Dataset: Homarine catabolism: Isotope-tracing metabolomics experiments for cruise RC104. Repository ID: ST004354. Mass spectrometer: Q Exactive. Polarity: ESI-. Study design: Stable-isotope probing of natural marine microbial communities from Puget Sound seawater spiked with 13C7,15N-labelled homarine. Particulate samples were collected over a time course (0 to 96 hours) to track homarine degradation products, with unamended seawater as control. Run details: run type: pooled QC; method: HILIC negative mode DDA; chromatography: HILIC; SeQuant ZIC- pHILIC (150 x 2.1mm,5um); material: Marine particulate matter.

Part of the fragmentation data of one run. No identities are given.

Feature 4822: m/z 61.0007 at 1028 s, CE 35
60.992/100

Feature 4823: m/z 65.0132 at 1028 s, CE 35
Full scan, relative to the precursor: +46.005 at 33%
64.005/3;
64.969/1;
65.013/100

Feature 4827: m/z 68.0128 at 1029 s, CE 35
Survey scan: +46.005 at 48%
50.002/35;
65.997/3;
68.013/100

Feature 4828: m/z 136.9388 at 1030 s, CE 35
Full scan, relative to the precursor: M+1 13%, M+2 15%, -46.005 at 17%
67.029/1;
78.958/10;
82.029/1;
87.043/1;
93.033/1;
95.024/1;
97.027/1;
130.996/1;
136.939/100

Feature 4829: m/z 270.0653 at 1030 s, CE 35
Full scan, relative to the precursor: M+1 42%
57.024/3;
63.961/3;
64.969/9;
74.993/10;
76.108/4;
96.089/3;
99.088/3;
148.112/9;
159.119/3;
194.034/5;
212.075/100;
218.257/18;
223.926/9;
243.921/15;
252.927/17;
257.281/4;
265.918/20;
270.066/57

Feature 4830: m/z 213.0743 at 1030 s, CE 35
63.961/10;
64.969/21;
65.968/2;
66.965/1;
91.980/1;
92.049/3;
93.053/3;
94.037/1;
136.043/3;
137.046/2;
141.001/3;
142.004/4;
146.097/1;
147.100/7;
148.112/1;
149.116/11;
156.012/1;
157.015/2;
213.078/100

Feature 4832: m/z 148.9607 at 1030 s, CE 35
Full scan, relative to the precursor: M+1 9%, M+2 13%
74.993/60;
75.993/1;
90.970/2;
106.040/2;
148.961/100

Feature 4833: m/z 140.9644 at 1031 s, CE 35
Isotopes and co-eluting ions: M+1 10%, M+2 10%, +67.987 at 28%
63.961/6;
74.992/100;
99.055/2

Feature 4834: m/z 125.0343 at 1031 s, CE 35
65.997/51;
67.029/96;
69.997/33;
83.024/33;
89.009/37;
96.090/32;
125.034/100

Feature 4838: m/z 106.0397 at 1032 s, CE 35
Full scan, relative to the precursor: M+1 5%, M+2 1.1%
64.018/10;
65.013/16;
102.922/1;
106.040/100

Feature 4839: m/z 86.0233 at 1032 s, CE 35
53.173/7;
63.672/8;
72.658/8;
75.259/7;
86.023/100

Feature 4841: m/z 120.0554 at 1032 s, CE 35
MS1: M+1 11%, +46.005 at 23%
61.987/2;
65.013/4;
79.029/2;
93.008/2;
94.992/8;
96.102/1;
105.032/2;
120.055/100

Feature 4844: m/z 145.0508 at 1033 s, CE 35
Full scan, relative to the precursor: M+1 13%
54.921/4;
64.018/4;
65.013/6;
67.044/3;
67.054/3;
77.013/9;
100.925/14;
118.040/100;
145.051/44

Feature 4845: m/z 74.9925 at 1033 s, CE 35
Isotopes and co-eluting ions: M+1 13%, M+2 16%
74.992/100

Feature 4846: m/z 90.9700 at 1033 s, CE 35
50.002/5;
59.966/1;
70.026/1;
74.990/10;
90.970/100

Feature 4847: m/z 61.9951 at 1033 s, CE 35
60.992/1;
61.987/100;
61.995/38

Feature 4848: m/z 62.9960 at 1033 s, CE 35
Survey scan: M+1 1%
60.992/1;
62.996/100

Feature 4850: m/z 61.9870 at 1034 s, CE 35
60.992/1;
61.987/100;
61.995/37

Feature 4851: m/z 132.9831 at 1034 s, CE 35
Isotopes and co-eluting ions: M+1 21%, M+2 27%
65.013/2;
67.029/1;
74.993/9;
82.040/1;
91.029/1;
92.024/1;
92.032/1;
93.000/2;
106.040/2;
132.983/100

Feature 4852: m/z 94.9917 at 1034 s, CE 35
76.969/100;
94.992/46

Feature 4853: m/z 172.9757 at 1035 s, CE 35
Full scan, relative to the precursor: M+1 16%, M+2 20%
65.013/6;
67.029/3;
74.993/48;
81.044/3;
90.970/13;
91.029/6;
106.040/3;
119.024/5;
131.035/3;
132.056/12;
132.983/100;
133.984/3;
146.035/8;
146.071/4;
154.947/6;
154.959/19;
172.976/89

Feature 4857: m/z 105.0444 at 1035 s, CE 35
64.018/26;
65.013/6;
75.974/1;
76.029/1;
76.990/1;
78.034/2;
102.056/1;
105.045/100

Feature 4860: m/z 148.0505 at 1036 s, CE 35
54.947/2;
59.015/2;
65.013/11;
65.997/5;
67.029/4;
68.013/3;
74.993/100;
92.049/7;
105.045/5;
106.040/16;
107.024/2;
121.039/6;
128.081/3;
146.097/12;
148.051/42

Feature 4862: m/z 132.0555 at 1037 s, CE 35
50.002/4;
64.018/5;
65.013/16;
67.029/68;
73.936/2;
74.992/18;
77.013/3;
81.044/18;
86.913/2;
90.034/2;
91.029/100;
93.000/4;
105.045/29;
132.056/87

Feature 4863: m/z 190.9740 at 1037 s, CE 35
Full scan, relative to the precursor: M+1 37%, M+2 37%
74.993/1;
90.970/2;
132.983/2;
134.981/1;
150.958/2;
164.939/5;
172.964/1;
190.974/100

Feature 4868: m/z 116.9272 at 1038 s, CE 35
59.013/1;
70.049/1;
73.028/5;
76.990/1;
90.008/9;
92.924/1;
99.925/20;
116.927/100

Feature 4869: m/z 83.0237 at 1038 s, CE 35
65.013/1;
83.024/100

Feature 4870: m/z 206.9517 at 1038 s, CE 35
74.993/1;
132.983/7;
206.952/100

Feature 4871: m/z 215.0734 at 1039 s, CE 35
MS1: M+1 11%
64.969/1;
65.957/10;
66.965/20;
74.993/3;
76.018/1;
81.952/1;
92.049/3;
93.053/3;
94.037/1;
132.983/3;
138.038/2;
139.042/2;
142.996/4;
143.005/1;
144.000/4;
144.008/5;
147.100/8;
148.961/18;
149.115/12;
149.962/1;
151.122/1;
156.908/1;
158.007/2;
159.011/2;
162.875/1;
171.019/1;
172.004/1;
173.047/1;
174.940/5;
188.953/2;
192.951/3;
192.972/1;
215.074/100

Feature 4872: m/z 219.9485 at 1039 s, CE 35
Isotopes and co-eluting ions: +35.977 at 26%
64.034/14;
73.013/12;
74.992/100;
108.081/12;
108.087/13;
143.871/15;
163.833/12;
215.944/18

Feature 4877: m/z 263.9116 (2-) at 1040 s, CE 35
60.992/8;
74.992/15;
91.537/8;
155.540/7;
166.054/9;
202.947/21;
203.447/15;
211.951/9;
215.937/51;
216.438/23;
218.907/26;
224.942/83;
225.443/34;
225.453/8;
228.927/23;
229.428/13;
237.421/9;
237.920/25;
237.932/100;
237.945/13;
238.432/40;
246.937/9;
250.411/21;
250.909/43;
250.923/69;
251.410/14;
251.422/32;
259.428/27;
259.927/51;
260.427/13;
263.910/22;
272.416/15;
272.917/14;
281.921/8;
302.014/8;
379.986/8

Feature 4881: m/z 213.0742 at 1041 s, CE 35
63.961/10;
64.969/21;
65.968/2;
66.965/1;
92.049/3;
93.053/4;
136.043/3;
137.046/1;
141.000/3;
142.004/4;
146.097/1;
147.100/7;
148.112/2;
149.115/12;
156.012/2;
157.015/2;
213.078/100

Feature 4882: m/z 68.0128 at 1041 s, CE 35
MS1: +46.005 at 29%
50.002/38;
65.997/3;
68.013/100

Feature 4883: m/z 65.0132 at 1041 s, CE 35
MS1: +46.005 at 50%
64.005/3;
64.969/1;
65.013/100

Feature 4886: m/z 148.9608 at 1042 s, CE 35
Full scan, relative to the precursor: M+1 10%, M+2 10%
74.993/59;
75.993/2;
90.970/2;
106.040/2;
148.961/100

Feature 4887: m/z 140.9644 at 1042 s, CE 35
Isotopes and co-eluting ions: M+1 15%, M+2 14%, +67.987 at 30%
63.961/5;
74.993/100

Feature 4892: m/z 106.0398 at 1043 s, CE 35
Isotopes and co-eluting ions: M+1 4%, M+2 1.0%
64.018/10;
65.013/15;
79.029/1;
102.922/1;
106.040/100

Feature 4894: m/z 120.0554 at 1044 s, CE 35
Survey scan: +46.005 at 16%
61.987/2;
65.013/4;
65.997/2;
79.029/3;
86.876/1;
92.031/1;
93.008/1;
94.992/6;
105.032/2;
120.056/100

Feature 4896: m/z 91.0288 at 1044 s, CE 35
50.002/26;
58.998/2;
59.966/3;
64.018/4;
65.013/3;
74.989/28;
87.051/2;
91.029/100

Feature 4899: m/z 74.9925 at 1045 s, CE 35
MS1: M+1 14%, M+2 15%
74.993/100
